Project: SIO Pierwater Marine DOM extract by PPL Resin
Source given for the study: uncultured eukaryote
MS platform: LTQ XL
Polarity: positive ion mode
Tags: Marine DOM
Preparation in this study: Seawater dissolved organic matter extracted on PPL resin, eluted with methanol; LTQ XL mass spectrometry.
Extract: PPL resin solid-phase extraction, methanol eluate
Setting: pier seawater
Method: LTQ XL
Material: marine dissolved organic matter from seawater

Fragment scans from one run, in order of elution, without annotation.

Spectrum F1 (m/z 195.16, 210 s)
[95.014, 3]
[100.999, 2]
[107.124, 7]
[111.072, 5]
[117.143, 5]
[119.109, 3]
[123.083, 5]
[133.036, 7]
[135.175, 57]
[137.042, 9]
[139.142, 12]
[149.149, 15]
[151.099, 18]
[152.101, 4]
[153.093, 44]
[159.076, 5]
[163.039, 79]
[164.854, 7]
[167.038, 51]
[177.046, 100]
[180.151, 8]
[181.188, 4]

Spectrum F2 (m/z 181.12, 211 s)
[93.116, 6]
[95.045, 4]
[97.115, 3]
[107.103, 7]
[109.150, 5]
[111.082, 8]
[121.134, 46]
[123.107, 9]
[125.126, 10]
[135.132, 28]
[136.089, 2]
[137.177, 6]
[138.177, 3]
[139.178, 28]
[145.136, 6]
[149.141, 69]
[151.162, 5]
[153.116, 33]
[163.162, 100]
[164.216, 7]

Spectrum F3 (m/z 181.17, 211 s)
[93.107, 3]
[95.115, 5]
[107.100, 10]
[109.116, 5]
[111.070, 7]
[120.993, 40]
[123.092, 15]
[125.117, 12]
[135.150, 22]
[137.036, 8]
[145.141, 9]
[149.054, 75]
[151.109, 4]
[153.087, 36]
[163.069, 100]
[164.152, 7]
[181.170, 2]

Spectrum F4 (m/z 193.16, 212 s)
[105.073, 4]
[107.076, 2]
[111.105, 2]
[119.007, 8]
[120.028, 5]
[121.043, 6]
[123.077, 6]
[125.078, 6]
[131.062, 6]
[133.117, 40]
[135.097, 7]
[137.045, 19]
[148.991, 23]
[151.095, 29]
[161.132, 60]
[162.117, 3]
[163.052, 5]
[164.110, 4]
[165.069, 41]
[175.052, 100]
[176.207, 6]
[178.202, 10]

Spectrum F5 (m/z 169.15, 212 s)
[74.913, 4]
[80.948, 22]
[95.057, 12]
[98.082, 3]
[101.077, 4]
[107.099, 8]
[109.029, 76]
[125.119, 17]
[127.110, 18]
[137.096, 73]
[138.095, 4]
[139.066, 3]
[141.092, 100]
[151.181, 70]
[160.201, 7]

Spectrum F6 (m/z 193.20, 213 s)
[97.024, 3]
[105.105, 6]
[109.134, 3]
[119.081, 16]
[121.152, 5]
[122.046, 3]
[123.136, 7]
[125.115, 6]
[131.122, 13]
[133.002, 54]
[135.155, 6]
[137.091, 18]
[147.149, 17]
[149.028, 27]
[150.071, 3]
[151.146, 28]
[161.048, 82]
[163.196, 5]
[165.089, 57]
[175.105, 100]
[176.054, 9]
[178.110, 9]

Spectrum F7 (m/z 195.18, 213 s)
[89.115, 3]
[109.135, 3]
[111.122, 5]
[119.162, 3]
[121.135, 15]
[123.140, 6]
[125.126, 7]
[133.105, 6]
[135.052, 59]
[137.147, 11]
[138.147, 4]
[139.028, 16]
[149.176, 18]
[151.132, 12]
[152.117, 5]
[153.115, 38]
[159.130, 7]
[163.107, 93]
[167.155, 47]
[177.083, 100]
[178.107, 12]
[180.146, 8]

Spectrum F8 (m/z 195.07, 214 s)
[107.110, 10]
[109.058, 4]
[111.149, 4]
[113.139, 2]
[117.001, 3]
[118.996, 2]
[121.149, 14]
[123.017, 4]
[125.153, 7]
[131.110, 2]
[133.020, 6]
[135.088, 55]
[137.060, 6]
[145.098, 2]
[147.156, 2]
[151.192, 14]
[162.997, 100]
[166.180, 5]
[167.127, 41]
[177.100, 96]
[178.187, 14]
[180.116, 7]

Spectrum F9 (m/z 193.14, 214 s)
[95.092, 2]
[109.029, 4]
[111.076, 3]
[119.152, 11]
[120.106, 4]
[121.113, 6]
[122.060, 2]
[123.148, 6]
[125.114, 3]
[131.104, 11]
[133.080, 38]
[135.142, 6]
[137.145, 22]
[147.107, 13]
[149.089, 23]
[151.105, 25]
[161.140, 68]
[165.058, 51]
[175.037, 100]
[176.168, 7]
[178.129, 11]
[179.194, 2]

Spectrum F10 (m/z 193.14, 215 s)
[97.092, 3]
[107.129, 4]
[109.090, 4]
[119.080, 13]
[120.015, 3]
[121.163, 5]
[123.151, 6]
[125.158, 7]
[131.120, 11]
[133.121, 44]
[135.123, 10]
[137.078, 27]
[146.075, 3]
[147.137, 17]
[149.059, 26]
[151.173, 32]
[157.051, 3]
[161.068, 86]
[165.103, 48]
[175.139, 100]
[176.158, 9]
[178.111, 11]

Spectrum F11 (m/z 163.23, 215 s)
[78.976, 3]
[90.892, 2]
[93.019, 7]
[102.963, 2]
[105.032, 32]
[117.013, 16]
[119.122, 18]
[119.972, 4]
[121.061, 58]
[131.130, 16]
[133.051, 18]
[134.075, 4]
[135.045, 100]
[145.057, 55]
[148.146, 13]

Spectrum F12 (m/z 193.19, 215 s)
[105.130, 6]
[107.024, 4]
[109.114, 8]
[119.074, 19]
[120.037, 4]
[121.161, 7]
[123.163, 6]
[125.129, 9]
[131.030, 18]
[133.174, 56]
[135.078, 7]
[137.111, 28]
[147.136, 19]
[149.040, 29]
[150.188, 4]
[151.091, 35]
[161.115, 85]
[164.195, 4]
[165.151, 60]
[175.015, 100]
[176.071, 8]
[178.086, 10]

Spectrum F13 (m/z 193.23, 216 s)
[93.094, 4]
[97.084, 4]
[105.066, 4]
[109.079, 8]
[119.154, 17]
[121.083, 7]
[123.114, 7]
[131.148, 14]
[133.143, 56]
[135.167, 11]
[137.142, 30]
[147.170, 20]
[148.960, 37]
[151.167, 36]
[157.063, 4]
[161.073, 77]
[163.026, 6]
[164.166, 4]
[165.088, 58]
[175.052, 100]
[176.216, 13]
[178.096, 11]

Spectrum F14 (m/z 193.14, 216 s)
[91.044, 2]
[105.037, 5]
[109.066, 3]
[111.108, 4]
[113.065, 3]
[119.039, 8]
[120.091, 5]
[121.091, 6]
[133.144, 37]
[137.130, 20]
[147.165, 15]
[149.043, 39]
[150.159, 3]
[151.073, 31]
[161.066, 66]
[163.027, 4]
[165.111, 47]
[175.101, 100]
[176.068, 6]
[178.119, 14]
[193.140, 3]

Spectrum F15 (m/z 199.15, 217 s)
[95.096, 3]
[119.123, 4]
[123.104, 3]
[125.149, 6]
[126.867, 3]
[135.180, 3]
[137.124, 6]
[139.166, 24]
[140.167, 4]
[141.140, 4]
[143.144, 10]
[153.027, 3]
[157.139, 30]
[161.071, 4]
[163.179, 4]
[167.097, 56]
[169.155, 7]
[170.132, 6]
[171.144, 100]
[181.145, 61]
[184.129, 26]
[190.149, 4]

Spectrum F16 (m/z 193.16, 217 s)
[93.115, 3]
[107.140, 3]
[109.131, 7]
[111.044, 4]
[119.098, 15]
[121.113, 5]
[125.167, 4]
[131.161, 17]
[133.148, 42]
[135.142, 13]
[137.084, 22]
[147.186, 15]
[149.052, 30]
[150.100, 4]
[151.155, 31]
[157.081, 4]
[161.018, 77]
[163.084, 5]
[175.032, 100]
[176.065, 11]
[178.195, 7]

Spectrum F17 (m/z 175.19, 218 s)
[91.023, 10]
[107.008, 6]
[117.134, 4]
[119.152, 29]
[129.156, 5]
[130.121, 2]
[131.139, 10]
[132.095, 2]
[133.076, 21]
[141.922, 5]
[143.161, 9]
[145.113, 4]
[145.905, 6]
[147.079, 100]
[148.047, 8]
[148.880, 2]
[157.067, 50]
[158.092, 10]
[159.025, 2]
[160.116, 20]
[166.078, 5]

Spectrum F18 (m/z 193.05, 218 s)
[95.079, 4]
[100.111, 4]
[105.061, 7]
[107.122, 3]
[119.046, 40]
[121.140, 7]
[123.151, 5]
[133.055, 53]
[135.110, 7]
[137.109, 21]
[147.142, 19]
[149.057, 32]
[150.147, 5]
[151.105, 34]
[160.165, 6]
[161.148, 73]
[163.140, 5]
[165.170, 54]
[175.161, 100]
[176.155, 13]
[177.092, 3]
[178.148, 15]

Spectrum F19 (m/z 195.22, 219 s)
[97.083, 3]
[119.152, 6]
[121.153, 12]
[123.025, 6]
[125.156, 7]
[133.020, 5]
[135.078, 74]
[137.069, 14]
[139.090, 9]
[149.193, 15]
[150.845, 13]
[151.984, 9]
[153.141, 51]
[159.200, 5]
[163.123, 87]
[165.189, 7]
[167.054, 49]
[177.094, 100]
[178.089, 9]
[179.020, 7]
[180.188, 18]
[181.160, 5]

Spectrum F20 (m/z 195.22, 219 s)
[93.115, 3]
[107.123, 7]
[109.096, 4]
[111.113, 3]
[121.125, 16]
[123.115, 6]
[125.093, 9]
[133.116, 5]
[135.063, 66]
[136.154, 3]
[137.133, 11]
[139.173, 10]
[149.132, 25]
[151.150, 13]
[153.112, 47]
[159.133, 6]
[163.077, 100]
[165.160, 8]
[166.156, 4]
[167.193, 47]
[177.095, 100]
[180.227, 13]

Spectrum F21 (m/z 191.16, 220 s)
[109.087, 3]
[111.028, 5]
[117.093, 2]
[119.143, 2]
[121.088, 6]
[131.165, 17]
[133.053, 3]
[135.105, 9]
[145.074, 9]
[147.056, 43]
[149.125, 19]
[159.178, 18]
[161.201, 5]
[163.131, 37]
[173.004, 100]
[174.100, 5]
[176.002, 7]

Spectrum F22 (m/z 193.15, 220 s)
[93.108, 3]
[97.115, 3]
[105.097, 6]
[109.078, 6]
[111.090, 3]
[119.127, 11]
[123.150, 8]
[125.066, 10]
[131.171, 18]
[133.061, 46]
[135.177, 9]
[137.113, 28]
[147.165, 17]
[149.118, 22]
[151.070, 35]
[157.104, 3]
[161.158, 86]
[163.154, 4]
[165.040, 59]
[175.097, 100]
[176.179, 10]
[178.182, 8]

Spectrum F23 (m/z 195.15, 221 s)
[93.043, 3]
[111.057, 4]
[121.094, 15]
[125.038, 5]
[135.159, 49]
[137.079, 6]
[138.158, 6]
[139.112, 12]
[147.105, 3]
[149.140, 14]
[150.006, 3]
[151.120, 14]
[152.046, 9]
[153.094, 34]
[159.162, 11]
[163.102, 82]
[165.159, 6]
[167.116, 50]
[177.102, 100]
[178.131, 11]
[180.078, 13]
[185.980, 3]

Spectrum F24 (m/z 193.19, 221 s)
[93.083, 2]
[97.131, 2]
[105.067, 6]
[111.024, 4]
[117.088, 2]
[119.153, 17]
[120.157, 3]
[123.102, 12]
[125.164, 8]
[131.076, 10]
[133.139, 50]
[135.181, 6]
[137.145, 24]
[149.017, 26]
[150.187, 7]
[151.091, 32]
[161.155, 79]
[163.210, 7]
[165.099, 52]
[175.075, 100]
[176.201, 9]
[178.164, 14]

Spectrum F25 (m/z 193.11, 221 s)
[105.097, 5]
[107.145, 4]
[119.119, 18]
[121.076, 5]
[122.146, 2]
[123.102, 8]
[125.137, 6]
[131.150, 14]
[133.119, 44]
[137.069, 23]
[147.087, 20]
[149.067, 31]
[150.053, 3]
[151.138, 28]
[157.133, 2]
[161.055, 72]
[163.137, 5]
[164.169, 4]
[165.112, 53]
[175.102, 100]
[176.131, 8]
[178.048, 10]

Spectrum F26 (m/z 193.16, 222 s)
[105.024, 3]
[109.055, 6]
[119.056, 14]
[120.048, 4]
[121.153, 6]
[123.115, 7]
[131.087, 16]
[133.044, 48]
[135.060, 10]
[137.148, 25]
[145.899, 3]
[147.141, 17]
[149.059, 26]
[150.115, 6]
[151.182, 37]
[157.182, 3]
[161.111, 75]
[163.192, 6]
[165.060, 62]
[175.044, 100]
[176.123, 8]
[178.122, 9]

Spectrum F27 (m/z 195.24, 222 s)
[95.088, 3]
[109.049, 4]
[111.135, 4]
[113.060, 3]
[119.159, 2]
[121.084, 14]
[127.092, 3]
[133.164, 7]
[135.106, 52]
[136.060, 4]
[137.146, 9]
[139.163, 10]
[149.124, 14]
[151.114, 23]
[152.178, 10]
[153.176, 38]
[163.094, 92]
[167.161, 38]
[177.153, 100]
[178.178, 11]
[180.157, 10]
[181.139, 6]

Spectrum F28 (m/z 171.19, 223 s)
[71.959, 5]
[109.148, 4]
[109.935, 3]
[115.132, 3]
[120.993, 2]
[126.953, 3]
[128.121, 4]
[129.061, 13]
[139.110, 36]
[143.049, 100]
[153.094, 22]
[154.083, 6]
[156.149, 65]
[157.130, 7]

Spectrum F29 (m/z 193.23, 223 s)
[93.061, 3]
[95.132, 3]
[105.144, 6]
[109.124, 4]
[119.076, 17]
[120.075, 3]
[123.157, 6]
[125.126, 10]
[131.065, 15]
[133.125, 59]
[135.145, 10]
[137.065, 29]
[147.093, 19]
[149.035, 29]
[150.122, 4]
[151.066, 33]
[161.081, 98]
[165.071, 63]
[175.056, 100]
[176.131, 9]
[178.099, 8]
[184.013, 3]

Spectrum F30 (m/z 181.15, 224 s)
[95.023, 5]
[107.075, 10]
[109.070, 4]
[111.088, 8]
[121.086, 46]
[123.157, 10]
[125.038, 13]
[137.105, 9]
[145.173, 6]
[149.023, 86]
[152.113, 3]
[153.100, 32]
[163.043, 100]
[164.120, 8]
[166.200, 7]

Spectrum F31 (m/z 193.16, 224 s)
[97.078, 3]
[105.010, 5]
[107.036, 3]
[109.088, 7]
[110.961, 3]
[120.118, 3]
[123.159, 4]
[131.095, 10]
[133.118, 47]
[135.048, 10]
[137.125, 23]
[147.126, 17]
[149.119, 27]
[150.080, 3]
[151.184, 28]
[161.084, 74]
[163.074, 4]
[165.164, 61]
[175.035, 100]
[176.134, 10]
[178.210, 7]
[179.144, 5]

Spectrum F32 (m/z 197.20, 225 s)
[95.060, 4]
[107.148, 3]
[119.126, 7]
[121.129, 3]
[123.111, 17]
[135.076, 25]
[137.056, 43]
[139.065, 22]
[141.116, 6]
[147.056, 4]
[151.058, 13]
[153.179, 5]
[154.125, 3]
[155.082, 13]
[161.129, 12]
[165.117, 96]
[167.212, 3]
[169.171, 33]
[179.105, 100]
[180.157, 8]
[182.105, 9]
[187.933, 3]

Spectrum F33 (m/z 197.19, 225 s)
[95.123, 2]
[111.082, 2]
[113.092, 2]
[119.082, 6]
[121.122, 2]
[123.073, 18]
[124.877, 2]
[133.019, 3]
[139.070, 15]
[141.123, 6]
[147.156, 3]
[151.153, 14]
[153.104, 5]
[155.137, 11]
[161.078, 10]
[165.023, 94]
[166.127, 2]
[167.137, 2]
[169.174, 25]
[179.206, 100]
[180.138, 5]
[182.165, 5]

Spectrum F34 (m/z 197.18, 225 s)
[107.001, 3]
[113.059, 3]
[123.079, 25]
[133.003, 2]
[135.153, 26]
[137.081, 35]
[138.062, 2]
[139.108, 19]
[141.101, 10]
[147.073, 4]
[151.138, 15]
[153.038, 6]
[154.036, 3]
[155.123, 13]
[161.159, 12]
[165.045, 88]
[165.999, 3]
[167.068, 3]
[169.114, 39]
[179.138, 100]
[180.206, 8]
[182.065, 7]

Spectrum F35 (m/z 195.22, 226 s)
[89.030, 3]
[97.057, 3]
[107.067, 6]
[117.117, 3]
[119.113, 3]
[121.140, 13]
[122.946, 6]
[125.157, 7]
[133.175, 6]
[135.119, 57]
[137.153, 9]
[139.117, 10]
[149.115, 18]
[151.091, 14]
[152.187, 7]
[153.168, 38]
[163.107, 94]
[165.130, 5]
[167.076, 48]
[177.096, 100]
[178.167, 11]
[180.099, 11]

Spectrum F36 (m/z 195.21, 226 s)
[107.093, 7]
[111.134, 5]
[119.081, 4]
[121.111, 16]
[123.111, 6]
[125.081, 8]
[133.129, 7]
[135.065, 64]
[137.115, 10]
[139.130, 12]
[149.098, 23]
[151.050, 18]
[151.981, 6]
[153.068, 51]
[159.041, 5]
[163.135, 91]
[165.184, 5]
[167.208, 46]
[177.092, 100]
[178.152, 8]
[180.215, 11]
[180.956, 4]

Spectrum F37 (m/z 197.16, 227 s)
[107.115, 3]
[109.118, 7]
[111.141, 3]
[119.149, 6]
[127.005, 2]
[133.160, 3]
[135.123, 21]
[137.158, 38]
[139.033, 17]
[141.112, 7]
[147.141, 4]
[151.126, 14]
[153.175, 5]
[155.172, 17]
[161.126, 12]
[165.016, 100]
[165.952, 3]
[167.029, 5]
[169.112, 25]
[179.091, 94]
[180.132, 7]
[182.089, 4]

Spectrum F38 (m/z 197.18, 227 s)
[109.120, 6]
[113.128, 3]
[119.102, 6]
[121.121, 4]
[123.043, 19]
[127.026, 3]
[133.150, 3]
[137.071, 44]
[139.025, 17]
[141.062, 9]
[147.106, 4]
[151.135, 12]
[152.176, 3]
[154.112, 3]
[155.107, 18]
[161.145, 11]
[164.988, 86]
[167.171, 4]
[169.046, 34]
[179.070, 100]
[180.097, 9]
[182.189, 9]

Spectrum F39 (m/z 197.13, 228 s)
[105.074, 4]
[109.149, 6]
[113.008, 4]
[119.010, 13]
[127.027, 4]
[135.101, 19]
[137.168, 26]
[139.100, 22]
[141.041, 8]
[147.030, 3]
[149.151, 3]
[151.060, 9]
[153.137, 10]
[155.130, 29]
[159.156, 3]
[161.138, 11]
[165.153, 85]
[166.052, 3]
[167.080, 14]
[169.061, 62]
[179.131, 100]
[182.206, 27]

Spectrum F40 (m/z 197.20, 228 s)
[105.116, 4]
[107.143, 4]
[109.098, 8]
[111.022, 4]
[135.165, 24]
[137.089, 43]
[139.036, 27]
[141.118, 9]
[147.097, 4]
[151.145, 15]
[153.167, 9]
[154.019, 9]
[155.156, 21]
[161.186, 15]
[165.052, 89]
[169.138, 60]
[170.138, 4]
[179.153, 100]
[180.106, 14]
[181.122, 3]
[182.088, 21]
[183.147, 6]

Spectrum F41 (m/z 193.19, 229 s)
[106.990, 3]
[109.034, 4]
[120.073, 2]
[121.110, 6]
[123.164, 7]
[131.102, 12]
[132.994, 49]
[137.149, 24]
[147.157, 13]
[149.094, 27]
[151.020, 30]
[157.141, 5]
[161.060, 83]
[163.078, 6]
[163.902, 5]
[165.065, 47]
[175.060, 100]
[176.121, 11]
[177.182, 2]
[178.120, 9]
[179.197, 2]

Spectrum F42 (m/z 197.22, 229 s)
[105.105, 5]
[109.057, 7]
[119.081, 5]
[123.134, 15]
[129.057, 3]
[133.121, 4]
[135.150, 17]
[137.078, 31]
[139.050, 23]
[141.099, 8]
[147.035, 4]
[151.057, 10]
[153.138, 5]
[155.147, 18]
[161.159, 10]
[165.021, 78]
[167.108, 6]
[169.036, 42]
[179.124, 100]
[180.151, 7]
[182.148, 11]
[183.076, 4]

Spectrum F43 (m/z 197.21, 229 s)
[109.121, 5]
[113.111, 5]
[119.138, 5]
[121.136, 4]
[123.066, 16]
[126.915, 4]
[135.128, 24]
[137.156, 42]
[139.131, 18]
[140.996, 12]
[147.130, 3]
[154.076, 4]
[155.145, 14]
[161.148, 11]
[165.107, 79]
[167.098, 5]
[168.140, 4]
[169.178, 37]
[179.116, 100]
[180.082, 7]
[182.147, 24]
[183.111, 5]

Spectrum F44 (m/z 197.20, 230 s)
[95.030, 4]
[107.060, 3]
[118.985, 4]
[123.002, 20]
[125.051, 5]
[137.043, 55]
[139.162, 27]
[141.042, 18]
[147.075, 3]
[155.175, 21]
[161.113, 7]
[165.121, 75]
[167.090, 10]
[169.052, 51]
[170.100, 2]
[174.173, 2]
[179.168, 100]
[180.170, 9]
[182.189, 25]
[183.144, 6]

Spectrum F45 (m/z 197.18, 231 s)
[107.129, 2]
[109.115, 7]
[119.138, 7]
[121.106, 3]
[123.089, 22]
[125.074, 2]
[133.096, 3]
[135.124, 21]
[137.028, 39]
[139.039, 18]
[141.103, 7]
[147.150, 3]
[151.060, 10]
[153.095, 6]
[155.109, 12]
[161.151, 9]
[165.065, 96]
[167.096, 4]
[169.116, 33]
[179.122, 100]
[180.223, 6]
[182.209, 5]

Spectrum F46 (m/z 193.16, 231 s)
[73.108, 3]
[97.069, 4]
[105.118, 5]
[120.117, 4]
[121.058, 5]
[123.097, 8]
[125.047, 6]
[131.048, 16]
[133.049, 43]
[135.104, 8]
[137.151, 23]
[147.092, 18]
[148.148, 3]
[149.023, 31]
[150.122, 3]
[151.134, 33]
[161.132, 76]
[163.123, 4]
[165.112, 53]
[175.113, 100]
[176.201, 8]
[178.155, 9]

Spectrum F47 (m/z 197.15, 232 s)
[95.009, 4]
[119.130, 7]
[121.133, 3]
[123.049, 19]
[127.083, 3]
[133.061, 3]
[135.128, 18]
[137.149, 37]
[139.051, 20]
[141.127, 8]
[147.147, 4]
[151.134, 14]
[153.146, 7]
[154.114, 4]
[155.178, 17]
[161.100, 10]
[165.086, 83]
[167.061, 5]
[169.072, 30]
[179.103, 100]
[180.162, 6]
[182.165, 7]

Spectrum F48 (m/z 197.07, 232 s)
[107.101, 3]
[109.116, 7]
[119.083, 4]
[123.102, 19]
[127.080, 4]
[135.141, 25]
[137.158, 35]
[139.090, 23]
[141.163, 8]
[147.107, 4]
[151.155, 14]
[152.181, 4]
[153.164, 6]
[154.130, 3]
[155.079, 17]
[161.163, 11]
[165.093, 82]
[167.041, 6]
[169.121, 31]
[179.200, 100]
[180.083, 6]
[182.138, 13]

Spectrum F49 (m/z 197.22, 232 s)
[109.092, 7]
[113.107, 2]
[119.162, 7]
[121.021, 4]
[123.046, 19]
[135.159, 25]
[137.144, 42]
[139.133, 22]
[141.116, 4]
[147.135, 3]
[151.182, 11]
[153.145, 6]
[155.169, 16]
[161.082, 11]
[165.056, 100]
[167.110, 6]
[169.070, 27]
[179.096, 98]
[180.057, 8]
[181.129, 3]
[182.187, 7]
[183.157, 3]

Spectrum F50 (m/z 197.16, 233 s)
[95.072, 4]
[109.079, 7]
[113.042, 3]
[119.118, 5]
[121.157, 4]
[123.124, 15]
[127.066, 3]
[135.165, 21]
[137.077, 39]
[138.136, 3]
[139.021, 18]
[141.052, 10]
[147.088, 3]
[151.194, 10]
[153.122, 6]
[155.125, 12]
[161.013, 11]
[165.113, 72]
[167.140, 6]
[169.176, 31]
[179.082, 100]
[182.212, 6]

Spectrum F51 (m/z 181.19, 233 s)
[93.112, 5]
[95.112, 4]
[107.124, 11]
[109.045, 4]
[111.111, 6]
[121.054, 37]
[123.116, 14]
[125.081, 7]
[135.171, 26]
[137.088, 9]
[139.165, 35]
[145.176, 6]
[149.026, 78]
[151.188, 2]
[153.053, 27]
[163.098, 100]
[164.103, 6]
[166.151, 4]

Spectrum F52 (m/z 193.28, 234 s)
[105.135, 6]
[107.112, 4]
[109.119, 5]
[119.145, 13]
[121.074, 6]
[123.138, 5]
[125.137, 5]
[131.076, 12]
[133.157, 50]
[135.160, 8]
[137.029, 29]
[147.066, 20]
[149.099, 30]
[150.097, 4]
[151.113, 32]
[161.123, 72]
[163.054, 5]
[165.089, 53]
[175.009, 100]
[176.064, 10]
[177.918, 11]
[179.148, 4]

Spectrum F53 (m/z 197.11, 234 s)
[107.137, 3]
[109.145, 6]
[119.154, 8]
[125.118, 3]
[133.059, 3]
[135.102, 22]
[137.157, 45]
[138.169, 3]
[139.071, 16]
[141.048, 8]
[147.103, 3]
[151.122, 15]
[153.153, 3]
[154.126, 3]
[155.029, 16]
[161.075, 9]
[165.025, 92]
[167.148, 4]
[169.114, 28]
[178.171, 3]
[179.089, 100]
[182.182, 10]

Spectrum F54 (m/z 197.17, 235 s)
[107.109, 4]
[109.130, 5]
[113.058, 4]
[119.137, 6]
[121.131, 4]
[123.150, 17]
[125.060, 3]
[133.169, 4]
[137.037, 38]
[139.011, 22]
[141.174, 9]
[147.169, 3]
[151.116, 10]
[154.180, 3]
[155.152, 14]
[165.127, 88]
[167.113, 3]
[169.136, 32]
[179.115, 100]
[180.122, 4]
[182.073, 8]
[183.182, 4]

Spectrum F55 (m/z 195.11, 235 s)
[105.104, 4]
[107.104, 9]
[113.143, 5]
[121.102, 15]
[125.105, 7]
[133.119, 8]
[135.092, 62]
[137.138, 9]
[138.124, 4]
[139.138, 11]
[149.118, 21]
[150.107, 5]
[151.077, 14]
[152.049, 5]
[153.144, 46]
[159.082, 4]
[163.153, 100]
[165.110, 8]
[167.079, 49]
[177.043, 87]
[178.141, 8]
[180.175, 10]

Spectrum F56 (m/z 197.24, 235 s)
[94.985, 3]
[105.058, 2]
[113.148, 3]
[119.058, 6]
[123.115, 16]
[125.036, 2]
[133.076, 5]
[137.114, 41]
[139.007, 26]
[151.045, 17]
[153.144, 4]
[154.161, 3]
[161.171, 10]
[165.141, 80]
[167.187, 4]
[169.167, 35]
[170.164, 3]
[179.122, 100]
[180.199, 11]
[182.022, 15]
[183.121, 2]

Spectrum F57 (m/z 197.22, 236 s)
[107.115, 3]
[109.125, 9]
[119.120, 6]
[121.162, 2]
[125.085, 4]
[127.153, 2]
[133.143, 3]
[135.091, 16]
[137.145, 30]
[139.059, 20]
[141.154, 12]
[147.121, 4]
[151.148, 14]
[153.158, 7]
[155.180, 9]
[165.060, 95]
[166.206, 3]
[169.068, 26]
[179.176, 100]
[180.142, 6]
[182.084, 5]
[183.032, 3]

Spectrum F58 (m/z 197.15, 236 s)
[105.139, 2]
[109.072, 7]
[113.100, 3]
[114.024, 3]
[123.127, 13]
[127.070, 2]
[133.145, 3]
[137.074, 47]
[139.119, 22]
[141.062, 8]
[151.147, 11]
[153.131, 5]
[155.181, 18]
[158.895, 2]
[161.208, 8]
[165.022, 74]
[167.016, 3]
[168.080, 4]
[169.081, 43]
[179.165, 100]
[180.136, 5]
[182.030, 18]

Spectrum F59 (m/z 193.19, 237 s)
[104.999, 7]
[107.094, 4]
[109.099, 8]
[117.076, 3]
[119.129, 19]
[121.144, 4]
[123.167, 8]
[125.147, 8]
[131.093, 22]
[133.049, 57]
[137.078, 24]
[147.108, 21]
[149.112, 22]
[150.040, 5]
[151.149, 34]
[157.130, 4]
[161.129, 95]
[163.114, 4]
[165.063, 68]
[175.063, 100]
[176.132, 11]
[177.918, 11]

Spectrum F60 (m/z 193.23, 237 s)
[107.148, 4]
[109.135, 7]
[120.115, 4]
[121.131, 6]
[123.133, 6]
[131.137, 14]
[133.109, 49]
[135.045, 8]
[137.072, 27]
[147.171, 19]
[149.094, 28]
[150.003, 3]
[151.073, 28]
[157.205, 5]
[161.076, 70]
[163.149, 6]
[165.180, 56]
[165.996, 4]
[175.056, 100]
[176.119, 11]
[178.128, 8]
[179.004, 3]

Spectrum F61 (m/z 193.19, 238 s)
[105.103, 5]
[109.039, 7]
[111.100, 3]
[118.966, 14]
[120.032, 6]
[123.158, 8]
[125.130, 7]
[131.131, 9]
[133.038, 53]
[135.112, 8]
[137.031, 21]
[147.141, 14]
[149.074, 26]
[150.044, 4]
[151.150, 26]
[161.088, 65]
[163.102, 3]
[164.059, 3]
[165.180, 44]
[175.119, 100]
[176.184, 9]
[178.046, 11]

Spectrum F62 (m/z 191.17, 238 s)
[105.087, 3]
[110.942, 2]
[119.131, 3]
[131.054, 24]
[133.082, 3]
[145.148, 14]
[147.094, 35]
[148.165, 2]
[149.197, 20]
[159.076, 25]
[163.136, 50]
[173.102, 100]
[174.151, 6]
[176.048, 6]

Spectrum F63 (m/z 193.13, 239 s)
[109.110, 5]
[111.132, 3]
[120.051, 3]
[121.114, 5]
[125.071, 3]
[131.099, 12]
[133.012, 36]
[135.178, 9]
[137.149, 20]
[147.128, 14]
[149.031, 29]
[150.182, 3]
[151.183, 25]
[157.109, 5]
[161.141, 80]
[163.150, 6]
[164.156, 3]
[165.080, 46]
[175.081, 100]
[176.140, 9]
[178.211, 13]
[179.122, 3]
